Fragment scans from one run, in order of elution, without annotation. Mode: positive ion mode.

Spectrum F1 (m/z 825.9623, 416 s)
  236.118 8
  287.098 6
  329.245 8
  410.913 9
  422.243 6
  452.183 7
  465.173 6
  475.263 8
  477.008 6
  497.287 8
  498.319 6
  513.615 10
  517.323 7
  551.293 6
  557.284 7
  575.233 8
  579.338 6
  594.235 7
  604.236 6
  608.213 6
  618.747 8
  621.259 6
  642.327 11
  647.157 8
  648.750 6
  653.379 6
  662.394 6
  688.392 7
  731.202 7
  733.333 7
  777.923 7
  790.571 6
  797.533 6
  822.550 7
  823.003 11
  825.965 100

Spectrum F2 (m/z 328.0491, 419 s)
  165.976 11
  166.982 30
  167.993 17
  168.974 7
  170.008 8
  181.100 4
  193.992 6
  195.142 9
  198.958 6
  199.966 100
  200.158 5
  200.967 10
  201.960 19
  213.981 4
  217.157 8
  223.157 12
  225.219 9
  232.082 9
  257.143 5
  269.200 10
  275.117 7
  275.159 12
  326.379 4

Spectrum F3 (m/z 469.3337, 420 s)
  171.019 17
  173.139 13
  175.156 24
  187.149 18
  190.166 17
  192.168 20
  204.157 15
  209.153 15
  219.186 36
  231.135 16
  232.973 13
  235.174 20
  255.174 18
  263.156 13
  283.201 22
  292.215 19
  304.078 27
  315.085 23
  315.153 14
  315.225 15
  317.213 29
  323.246 14
  365.252 25
  375.170 22
  388.221 16
  390.249 14
  391.160 13
  393.125 19
  419.283 13
  425.182 14
  427.334 15
  433.152 16
  451.313 27
  452.230 15
  467.319 16
  469.331 100

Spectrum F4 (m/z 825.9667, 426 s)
  184.077 16
  197.126 11
  213.163 16
  236.247 14
  258.117 12
  281.117 14
  281.193 11
  351.252 11
  367.049 11
  369.183 13
  382.202 12
  387.130 11
  395.240 10
  399.092 11
  404.183 48
  405.199 23
  429.224 10
  441.017 11
  445.170 13
  448.185 26
  457.141 10
  484.355 15
  496.322 12
  505.351 12
  529.764 14
  578.213 14
  607.095 11
  614.022 12
  630.630 11
  735.272 18
  743.360 13
  744.362 11
  770.973 12
  822.024 19
  822.570 10
  825.969 100

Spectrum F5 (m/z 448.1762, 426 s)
  194.025 9
  199.091 4
  208.025 5
  223.010 8
  231.122 6
  247.178 7
  257.043 7
  259.067 8
  259.944 6
  260.034 5
  266.194 5
  269.196 9
  272.987 5
  282.057 6
  285.193 8
  286.090 7
  294.115 9
  302.209 7
  306.096 7
  309.126 7
  316.983 8
  331.203 5
  355.219 8
  358.249 7
  369.343 5
  371.231 11
  383.341 7
  389.190 5
  400.283 8
  404.187 100
  405.189 12
  407.194 7
  413.366 6
  445.242 6
  445.466 8
  448.177 9

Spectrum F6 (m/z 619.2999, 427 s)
  190.091 3
  196.096 3
  203.145 3
  223.143 2
  223.165 2
  255.236 2
  297.061 2
  307.089 3
  307.144 5
  319.190 4
  320.216 3
  320.911 2
  379.161 2
  381.678 3
  388.292 2
  395.077 2
  401.994 2
  409.353 2
  412.106 3
  417.268 3
  421.349 2
  438.204 3
  449.182 3
  455.179 3
  458.743 3
  471.512 3
  487.166 2
  492.043 3
  500.300 3
  501.290 2
  540.000 4
  567.345 3
  582.067 2
  592.396 2
  617.397 2
  619.296 100

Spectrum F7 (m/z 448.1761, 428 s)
  177.059 3
  180.066 3
  189.048 4
  190.070 4
  191.062 3
  199.046 3
  199.163 3
  201.171 3
  208.039 3
  209.050 4
  212.061 3
  232.035 11
  239.137 4
  249.010 3
  249.073 5
  260.179 3
  261.038 4
  277.101 3
  284.115 3
  285.066 3
  330.155 3
  337.187 2
  342.321 3
  350.152 4
  354.196 3
  382.914 3
  384.199 5
  390.181 4
  390.223 3
  390.249 4
  393.218 4
  404.188 100
  405.021 3
  405.189 18
  406.176 7
  448.178 9

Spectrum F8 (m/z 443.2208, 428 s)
  175.014 8
  184.044 36
  198.056 20
  198.083 7
  209.091 6
  210.060 100
  211.046 6
  213.165 6
  216.146 8
  228.068 70
  229.075 13
  233.095 8
  244.143 7
  246.911 6
  253.130 6
  255.181 10
  258.041 6
  270.084 7
  272.053 5
  284.096 8
  290.067 7
  290.217 5
  298.110 6
  305.092 5
  312.121 5
  313.136 8
  331.142 10
  331.182 8
  349.164 7
  357.106 5
  362.194 5
  379.150 6
  382.203 67
  383.211 20
  384.212 7
  426.176 6

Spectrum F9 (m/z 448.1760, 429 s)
  179.011 3
  190.061 4
  193.098 2
  211.143 3
  213.158 2
  232.036 3
  233.046 2
  233.153 3
  234.049 3
  237.088 3
  252.997 3
  264.022 3
  279.231 4
  279.983 2
  282.063 3
  286.031 2
  288.154 3
  307.057 2
  312.023 3
  323.197 3
  331.169 2
  343.116 3
  359.076 2
  364.134 2
  365.382 2
  377.145 5
  385.303 3
  385.384 2
  404.184 100
  404.390 3
  405.190 21
  406.270 3
  415.178 3
  422.196 5
  427.313 2
  448.175 12

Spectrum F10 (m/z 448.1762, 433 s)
  165.091 2
  173.134 6
  185.076 1
  185.138 2
  186.041 1
  187.042 1
  191.102 1
  191.138 2
  211.155 2
  215.096 2
  232.040 7
  243.095 2
  248.154 2
  249.175 1
  255.210 4
  259.096 2
  297.258 1
  299.234 2
  327.226 2
  341.079 1
  343.999 1
  381.278 1
  391.237 1
  401.292 2
  404.187 89
  405.190 23
  406.188 7
  407.195 1
  409.347 2
  422.208 2
  427.356 3
  428.373 2
  445.190 2
  445.299 2
  445.372 2
  448.178 100

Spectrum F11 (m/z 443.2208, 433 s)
  167.072 12
  173.145 12
  183.115 18
  184.042 20
  185.050 16
  190.126 9
  192.125 12
  198.066 13
  199.064 10
  200.120 12
  201.164 10
  209.137 10
  210.058 69
  211.062 13
  219.177 10
  228.067 62
  253.188 11
  254.062 9
  256.064 12
  264.148 11
  272.060 100
  273.060 29
  274.065 10
  282.167 11
  301.259 15
  310.135 9
  314.103 12
  337.264 11
  376.207 9
  382.206 84
  383.206 31
  384.205 23
  393.203 11
  427.360 21
  441.261 18
  441.373 13

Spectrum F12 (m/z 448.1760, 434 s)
  173.130 5
  175.112 2
  185.137 1
  191.144 3
  197.059 2
  209.096 2
  220.012 1
  225.166 1
  227.109 2
  232.038 3
  251.156 1
  252.133 1
  253.248 1
  255.204 1
  260.021 1
  269.154 2
  270.156 1
  274.053 2
  277.120 1
  280.164 1
  283.167 1
  300.051 1
  301.052 1
  327.237 1
  331.168 1
  348.305 1
  371.143 1
  395.189 1
  404.186 58
  405.188 7
  406.184 1
  407.177 1
  410.376 1
  422.182 1
  446.375 1
  448.176 100

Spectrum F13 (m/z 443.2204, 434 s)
  171.158 7
  184.040 15
  185.102 12
  186.129 10
  199.143 7
  209.122 10
  209.204 10
  210.060 25
  215.189 9
  225.055 9
  228.069 8
  235.152 9
  254.173 11
  261.190 10
  267.194 7
  270.149 10
  272.059 100
  273.055 7
  274.059 23
  283.166 9
  287.208 8
  290.076 11
  296.021 11
  298.227 14
  304.191 8
  323.038 9
  329.137 10
  339.176 9
  339.277 9
  357.166 7
  382.209 28
  393.187 12
  411.207 7
  427.240 9
  428.307 10
  441.255 23

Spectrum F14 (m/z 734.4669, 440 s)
  184.074 68
  195.115 30
  211.131 82
  212.136 39
  224.136 35
  229.140 55
  239.249 38
  268.062 36
  280.943 31
  303.162 40
  303.240 37
  352.156 30
  365.277 33
  375.239 44
  418.209 40
  439.267 63
  441.208 40
  442.262 39
  444.187 34
  446.071 32
  448.160 100
  457.281 39
  459.231 32
  477.345 41
  480.220 39
  499.332 31
  504.290 48
  511.079 35
  526.108 32
  546.084 49
  557.386 37
  590.520 59
  621.949 47
  632.222 33
  653.169 46
  670.987 35

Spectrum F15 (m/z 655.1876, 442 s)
  182.105 3
  197.044 3
  322.118 3
  325.154 3
  344.683 3
  353.233 3
  356.984 3
  361.926 3
  365.140 5
  405.269 3
  451.736 3
  468.384 3
  495.160 4
  497.148 3
  507.129 6
  522.143 5
  523.140 6
  524.199 3
  525.139 3
  539.185 5
  554.168 3
  568.185 4
  569.169 3
  594.120 4
  595.168 100
  596.166 35
  597.165 47
  598.173 20
  599.161 14
  626.158 25
  627.148 7
  628.144 7
  629.176 5
  653.303 4
  653.331 3
  655.197 6

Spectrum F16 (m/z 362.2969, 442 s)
  166.086 18
  184.170 9
  199.113 8
  217.103 10
  229.102 10
  231.135 9
  255.212 8
  259.170 7
  271.207 10
  273.006 8
  278.045 5
  278.245 8
  280.128 9
  283.261 45
  284.268 4
  287.187 9
  302.196 39
  304.197 9
  305.127 7
  323.163 9
  323.286 7
  340.320 100
  341.327 35
  342.121 4
  343.209 9
  356.341 6
  359.126 12
  360.338 6
  360.371 4

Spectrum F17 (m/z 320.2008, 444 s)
  173.129 30
  179.991 10
  183.082 19
  186.054 18
  189.092 18
  197.097 100
  199.146 27
  209.095 47
  219.145 18
  223.074 22
  225.084 12
  225.121 18
  227.179 22
  233.070 18
  235.151 16
  239.057 20
  240.112 10
  246.132 19
  248.196 19
  249.100 16
  259.081 10
  259.172 12
  261.148 15
  262.076 12
  271.237 15
  272.038 43
  280.064 20
  287.140 25
  288.149 46
  300.121 17
  301.216 18
  302.132 17
  303.152 12
  303.185 22
  318.309 11
  320.205 27

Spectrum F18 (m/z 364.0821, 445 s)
  166.980 6
  167.076 6
  167.992 7
  168.066 6
  181.160 7
  182.069 18
  182.093 6
  183.074 8
  183.099 6
  187.108 7
  197.094 13
  204.088 7
  221.068 5
  236.190 6
  242.008 5
  243.133 6
  244.016 6
  252.046 8
  253.050 7
  260.018 56
  261.024 15
  262.018 5
  283.263 53
  284.264 10
  286.034 100
  287.037 21
  288.040 10
  289.195 5
  300.184 5
  302.194 5
  313.200 6
  340.323 18
  341.130 5
  341.326 5
  362.244 5
  364.083 73

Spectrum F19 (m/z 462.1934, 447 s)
  185.135 18
  199.150 11
  210.081 19
  216.187 11
  231.111 19
  231.133 11
  241.164 11
  259.047 12
  259.238 17
  263.269 18
  266.090 13
  285.228 6
  289.887 13
  300.193 14
  306.223 14
  311.272 10
  313.230 20
  317.171 11
  319.245 13
  335.235 12
  340.372 12
  345.195 12
  346.260 11
  360.235 11
  369.280 11
  391.336 15
  414.199 9
  418.199 40
  419.199 47
  421.148 9
  442.380 12
  455.094 12
  457.353 10
  460.344 7
  460.421 8
  462.194 100

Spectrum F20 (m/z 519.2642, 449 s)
  202.041 2
  216.995 1
  220.089 1
  236.959 2
  247.145 1
  251.100 1
  258.013 2
  258.041 1
  263.139 1
  281.185 1
  311.311 2
  341.216 1
  342.225 1
  372.125 1
  381.204 1
  381.237 1
  383.121 1
  393.255 2
  410.182 1
  413.931 1
  414.196 1
  419.143 1
  419.306 1
  421.264 1
  424.471 1
  432.930 1
  433.150 2
  434.164 2
  449.176 1
  450.199 1
  453.935 1
  469.048 1
  478.338 1
  485.268 1
  487.349 1
  519.264 100

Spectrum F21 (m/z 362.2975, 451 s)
  172.073 10
  184.168 16
  198.152 5
  238.213 17
  243.096 14
  245.102 12
  262.216 11
  283.261 45
  285.875 7
  299.193 18
  302.191 14
  304.188 6
  305.122 11
  309.183 5
  318.137 15
  334.195 12
  340.322 100
  341.249 14
  341.324 21
  342.337 15
  345.206 15
  347.151 12

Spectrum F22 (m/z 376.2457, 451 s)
  177.091 19
  182.118 30
  204.101 67
  219.141 19
  222.028 28
  237.152 30
  245.968 31
  260.939 23
  264.120 100
  285.168 21
  291.135 19
  304.856 12
  316.221 36
  341.176 19
  357.149 21
  359.206 13
  361.282 19

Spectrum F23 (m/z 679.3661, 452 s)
  175.039 3
  177.118 3
  183.101 2
  184.071 12
  184.094 2
  209.129 2
  267.161 2
  284.262 4
  295.145 2
  334.193 2
  341.182 2
  357.203 3
  365.144 2
  374.730 4
  376.257 5
  379.294 2
  382.118 5
  386.285 2
  389.065 3
  396.356 2
  410.224 2
  431.247 2
  437.171 2
  448.252 2
  463.339 2
  517.282 3
  535.328 2
  540.362 2
  571.993 3
  619.306 3
  619.370 2
  620.347 3
  628.348 3
  659.579 2
  662.397 2
  679.365 100

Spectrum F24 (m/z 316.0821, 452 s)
  165.977 8
  167.991 4
  200.116 9
  202.104 9
  211.111 15
  216.099 8
  227.040 7
  228.044 3
  235.023 10
  253.041 4
  256.269 6
  259.985 6
  260.022 100
  261.021 51
  262.005 8
  312.072 5
  316.080 79

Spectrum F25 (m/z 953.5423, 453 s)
  221.155 7
  223.780 5
  229.148 6
  247.025 5
  247.154 6
  261.139 5
  298.032 6
  300.285 5
  313.200 6
  346.208 7
  359.182 7
  371.257 5
  388.213 5
  419.241 6
  435.274 9
  459.259 5
  481.286 5
  495.333 6
  518.083 5
  557.080 6
  586.480 6
  634.423 6
  644.342 5
  651.390 5
  651.702 5
  657.527 5
  713.434 7
  724.608 6
  792.428 5
  796.442 5
  891.741 5
  898.445 5
  950.258 5
  950.712 5
  951.688 5
  953.541 100

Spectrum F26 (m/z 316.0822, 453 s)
  165.992 13
  166.986 13
  167.964 5
  209.074 6
  215.251 15
  227.141 10
  233.020 7
  233.127 10
  239.106 19
  243.212 11
  260.020 100
  260.143 13
  261.024 30
  316.078 33

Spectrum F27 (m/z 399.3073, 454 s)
  213.151 12
  219.177 5
  225.093 9
  239.025 4
  251.173 10
  256.219 8
  269.066 5
  270.273 8
  272.161 6
  285.134 6
  292.244 7
  310.203 5
  315.161 8
  333.152 13
  337.209 8
  341.183 4
  343.226 5
  357.231 4
  359.194 6
  363.263 6
  365.139 5
  369.169 9
  372.181 6
  373.253 7
  375.163 7
  377.195 8
  380.109 5
  381.295 7
  383.140 7
  396.346 8
  397.185 6
  397.363 5
  399.307 100

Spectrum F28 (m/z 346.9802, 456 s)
  174.107 4
  179.995 100
  181.986 7
  188.142 6
  198.956 8
  219.215 10
  246.110 6
  257.050 6
  264.978 4
  266.151 7
  275.188 9
  278.130 6
  307.129 6
  335.185 7
  341.279 7

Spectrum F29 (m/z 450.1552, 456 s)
  168.026 15
  175.110 10
  185.097 22
  187.142 13
  189.126 11
  194.148 12
  197.944 10
  201.164 10
  208.029 12
  213.092 11
  214.143 12
  226.132 8
  227.122 8
  228.980 14
  260.020 50
  269.106 14
  269.159 8
  270.133 10
  273.177 9
  284.024 51
  285.029 20
  288.162 13
  296.067 7
  303.232 11
  315.186 8
  316.083 77
  327.235 8
  339.231 13
  353.307 10
  356.113 18
  386.163 8
  394.095 100
  395.088 23
  396.120 10
  447.450 10
  450.152 76

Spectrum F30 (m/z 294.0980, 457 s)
  167.000 13
  167.996 100
  196.078 8
  207.099 5
  210.103 4
  215.141 5
  222.122 6
  225.118 10
  231.177 9
  237.123 13
  239.139 5
  242.100 5
  242.133 7
  257.226 11
  275.321 10
  284.185 11
  294.097 69

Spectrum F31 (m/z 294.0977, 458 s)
  161.060 17
  166.985 7
  167.992 90
  168.992 7
  171.006 11
  179.996 9
  181.166 11
  195.144 8
  213.162 10
  215.143 15
  216.144 10
  218.157 8
  224.158 9
  241.171 9
  253.082 7
  257.105 8
  265.109 10
  267.000 9
  273.072 5
  278.091 13
  278.167 7
  280.160 10
  294.097 100

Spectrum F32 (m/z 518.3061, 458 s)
  178.045 12
  188.152 19
  207.138 9
  217.101 11
  221.139 9
  228.096 15
  237.093 9
  243.207 10
  254.106 11
  254.126 14
  259.138 9
  279.235 9
  303.270 9
  308.194 11
  310.038 9
  310.186 39
  311.182 10
  315.176 14
  316.194 13
  326.232 11
  335.217 12
  336.191 12
  357.989 10
  372.088 9
  377.203 10
  383.219 11
  388.228 9
  392.209 13
  411.775 8
  414.242 100
  433.446 10
  435.188 11
  455.196 13
  477.344 10
  478.332 13
  496.557 10

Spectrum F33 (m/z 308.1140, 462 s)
  165.066 8
  167.993 100
  169.002 15
  169.989 6
  170.016 8
  175.037 5
  176.062 7
  177.048 4
  192.045 6
  208.051 6
  221.189 7
  246.130 13
  246.221 6
  247.136 11
  248.144 9
  261.261 10
  269.133 2
  278.157 8
  285.175 5
  306.167 6
  308.113 14

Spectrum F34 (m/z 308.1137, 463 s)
  166.043 11
  167.992 100
  168.020 9
  169.001 12
  169.989 24
  176.051 13
  176.080 10
  178.131 2
  179.081 9
  187.143 7
  190.027 7
  190.061 9
  192.047 10
  216.137 4
  228.237 3
  232.148 8
  236.134 4
  237.024 6
  237.148 6
  246.130 33
  247.141 8
  252.064 8
  255.143 9
  258.832 5
  261.115 6
  268.053 7
  306.149 7
  308.113 16

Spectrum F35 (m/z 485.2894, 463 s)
  167.990 48
  205.990 57
  208.134 78
  209.108 64
  237.086 43
  237.109 66
  240.281 100
  255.116 57
  255.296 25
  257.225 30
  257.946 43
  277.185 57
  278.096 52
  291.997 45
  302.208 46
  307.130 44
  317.202 47
  352.211 87
  356.066 98
  357.279 29
  358.765 37
  364.086 41
  375.074 39
  410.414 47
  413.230 48
  420.369 48
  435.273 44
  483.378 26

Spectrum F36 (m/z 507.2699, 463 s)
  179.178 3
  220.049 4
  236.094 5
  244.109 5
  245.113 3
  258.991 3
  271.105 4
  276.158 3
  279.138 2
  290.251 3
  295.189 3
  317.171 3
  324.372 2
  335.169 3
  341.175 5
  349.276 2
  353.248 2
  355.883 4
  359.190 5
  362.114 2
  366.098 3
  369.172 2
  369.332 3
  379.249 2
  395.902 2
  425.981 11
  426.376 2
  458.350 3
  460.156 3
  466.344 4
  476.247 2
  477.307 4
  492.267 2
  502.802 2
  505.324 4
  507.270 100

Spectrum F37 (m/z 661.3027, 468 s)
  167.980 6
  205.198 5
  209.136 6
  213.145 5
  247.084 5
  291.221 4
  301.259 5
  303.029 5
  307.232 5
  319.016 5
  320.176 5
  331.222 9
  336.254 7
  351.079 5
  358.375 5
  363.258 5
  375.235 6
  405.118 5
  409.237 5
  416.062 6
  418.232 5
  427.914 5
  455.143 6
  471.119 5
  498.290 6
  502.496 5
  510.412 5
  511.403 7
  519.312 7
  561.318 6
  599.150 5
  600.156 5
  605.243 14
  634.538 5
  659.448 7
  661.301 100

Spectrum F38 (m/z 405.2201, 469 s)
  167.997 5
  178.079 10
  188.046 4
  191.084 4
  198.008 5
  204.012 4
  207.990 7
  208.081 4
  217.105 5
  220.087 11
  221.090 6
  222.101 4
  223.117 4
  231.119 8
  236.100 4
  243.924 4
  249.130 100
  250.127 14
  251.137 4
  257.145 4
  261.109 4
  284.116 4
  297.145 4
  323.190 4
  327.174 97
  327.275 5
  328.174 24
  330.179 3
  347.149 5
  347.234 7
  367.261 4
  384.384 6
  397.134 4
  400.284 6
  402.391 5
  403.199 4

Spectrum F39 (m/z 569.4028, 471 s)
  177.124 9
  205.046 9
  225.091 6
  231.064 7
  243.165 6
  245.109 14
  249.130 6
  262.141 9
  275.164 13
  286.214 7
  310.189 10
  312.337 9
  313.276 7
  322.160 9
  344.160 11
  346.663 10
  353.152 7
  353.254 13
  391.245 8
  403.784 12
  419.302 11
  431.314 7
  450.253 8
  450.949 11
  455.382 7
  490.502 8
  493.200 8
  496.314 11
  502.377 8
  515.305 9
  541.097 7
  548.430 7
  555.322 10
  567.296 8
  567.392 9
  569.397 100

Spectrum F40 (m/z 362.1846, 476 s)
  175.151 13
  183.082 13
  202.098 13
  204.018 16
  207.075 20
  248.118 14
  257.124 13
  267.095 14
  268.083 9
  283.266 4
  285.103 55
  289.146 13
  298.162 17
  298.678 15
  299.168 11
  301.077 8
  303.111 36
  312.135 13
  321.128 11
  331.071 15
  338.861 6
  340.312 7
  342.371 9
  360.362 5
  362.183 100

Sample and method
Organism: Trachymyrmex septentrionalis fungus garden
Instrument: maXis
Study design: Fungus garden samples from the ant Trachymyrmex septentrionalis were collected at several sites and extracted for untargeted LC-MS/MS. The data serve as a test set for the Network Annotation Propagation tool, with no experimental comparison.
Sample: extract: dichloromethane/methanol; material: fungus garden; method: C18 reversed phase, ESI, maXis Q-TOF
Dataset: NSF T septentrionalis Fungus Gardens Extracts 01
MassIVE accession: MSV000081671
